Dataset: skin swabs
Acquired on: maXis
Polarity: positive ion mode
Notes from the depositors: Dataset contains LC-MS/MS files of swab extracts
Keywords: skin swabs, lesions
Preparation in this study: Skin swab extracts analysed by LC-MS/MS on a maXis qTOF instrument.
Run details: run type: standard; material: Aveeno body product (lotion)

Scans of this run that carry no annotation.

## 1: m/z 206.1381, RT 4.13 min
strong (>30%): 206.141
medium (5-30%): 80.947 95.048 102.055 159.091 170.119 188.130 189.132

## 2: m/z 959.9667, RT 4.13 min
strong (>30%): 948.299 959.977
medium (5-30%): 141.059 228.120 391.955 492.594 534.078 655.491 679.701 720.835 737.028 777.454 777.951 796.541

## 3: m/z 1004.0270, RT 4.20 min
strong (>30%): 943.998
medium (5-30%): 136.080 228.112 350.136 524.249 605.520 741.765 823.106 832.926 918.106 922.259 945.004 946.014 979.100

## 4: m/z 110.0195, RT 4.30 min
strong (>30%): 99.010 110.018
medium (5-30%): 98.949

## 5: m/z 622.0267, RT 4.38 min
strong (>30%): 622.029
medium (5-30%): 203.971 229.924 243.927 286.999 289.936 311.946 344.058 352.942 393.977 419.059 455.984 518.002 536.893

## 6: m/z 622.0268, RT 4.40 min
strong (>30%): 622.032
medium (5-30%): 212.911 228.126 244.929 245.923 269.936 376.810 391.912 395.954 413.976 463.381 477.998 539.997 543.833

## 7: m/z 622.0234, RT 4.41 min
strong (>30%): 622.030
medium (5-30%): 170.973 221.138 222.842 226.096 252.906 254.920 296.814 441.043 472.714 477.973 488.082 558.986 559.780

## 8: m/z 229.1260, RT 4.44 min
strong (>30%): 229.124
medium (5-30%): 152.151 186.958 193.159

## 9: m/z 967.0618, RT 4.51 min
strong (>30%): 922.010 923.006
medium (5-30%): 231.909 432.220 475.185 476.983 477.794 508.611 530.612 677.962 695.363 789.991 791.107 964.081

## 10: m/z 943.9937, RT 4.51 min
strong (>30%): 944.002
medium (5-30%): 211.108 217.095 407.890 459.040 505.699 560.969 598.331 654.623 807.836 809.906 846.869 880.023 882.687

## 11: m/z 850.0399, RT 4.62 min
strong (>30%): 808.004
medium (5-30%): 162.988 222.146 236.970 245.138 269.934 438.954 474.810 506.959 646.730 675.969 732.985 835.941 839.921

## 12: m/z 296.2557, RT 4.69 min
strong (>30%): 180.022 208.052 239.254
medium (5-30%): 99.081 257.959

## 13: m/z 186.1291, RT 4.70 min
strong (>30%): 149.028 161.969 163.003 163.939

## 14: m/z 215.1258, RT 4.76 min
strong (>30%): 104.049 105.056 111.119 131.930
medium (5-30%): 146.077 204.934

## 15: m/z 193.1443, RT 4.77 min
strong (>30%): 82.059 83.072 84.080 128.048 135.048 149.085
medium (5-30%): 149.137

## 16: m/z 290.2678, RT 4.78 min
strong (>30%): 290.268
medium (5-30%): 228.238 269.172 273.106 273.223 288.280

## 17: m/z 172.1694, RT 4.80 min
strong (>30%): 172.168
medium (5-30%): 131.071 150.021

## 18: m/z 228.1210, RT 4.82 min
strong (>30%): 228.124
weak (<5%): 98.980

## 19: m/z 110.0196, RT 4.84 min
strong (>30%): 89.507 98.512 99.010 110.018
medium (5-30%): 97.527
weak (<5%): 90.780 91.148

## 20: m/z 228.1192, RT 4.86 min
strong (>30%): 163.004 186.828 201.079 211.208 213.186

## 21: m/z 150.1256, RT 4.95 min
strong (>30%): 150.129
medium (5-30%): 132.003 132.888
weak (<5%): 119.083

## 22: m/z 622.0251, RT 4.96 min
strong (>30%): 622.031
medium (5-30%): 152.124 246.920 267.943 393.921 393.973 455.994 478.005 513.223 595.524
weak (<5%): 228.116 334.958 455.357 565.926

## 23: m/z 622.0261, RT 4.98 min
strong (>30%): 622.030
medium (5-30%): 243.944 247.932 269.936 274.932 323.889 331.953 354.931 386.801 391.977 411.793 477.984 540.007 578.992

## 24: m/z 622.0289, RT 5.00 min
strong (>30%): 622.026
medium (5-30%): 165.949 185.983 186.964 187.884 204.966 229.918 290.920 325.271 329.830 351.963 357.396 451.732 583.023

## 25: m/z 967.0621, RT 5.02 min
strong (>30%): 922.022
medium (5-30%): 255.085 269.904 290.790 344.178 438.209 443.236 556.089 789.982 806.553 832.708 855.204 921.846 923.010

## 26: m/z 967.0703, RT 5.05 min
strong (>30%): 922.003 923.021
medium (5-30%): 228.114 297.198 326.166 329.111 433.940 436.977 482.269 500.956 565.965 678.003 734.803 781.090

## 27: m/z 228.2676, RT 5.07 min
strong (>30%): 228.269
weak (<5%): 80.946 101.067 135.943 145.951 166.983 185.957 186.953 211.169

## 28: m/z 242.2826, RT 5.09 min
strong (>30%): 242.281
medium (5-30%): 207.132 225.151

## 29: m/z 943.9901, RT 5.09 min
strong (>30%): 944.001
medium (5-30%): 158.089 225.059 228.139 284.131 369.251 549.901 574.024 607.049 611.024 622.075 738.875 772.964 860.007

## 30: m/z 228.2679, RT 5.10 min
strong (>30%): 228.267
weak (<5%): 184.095 198.132
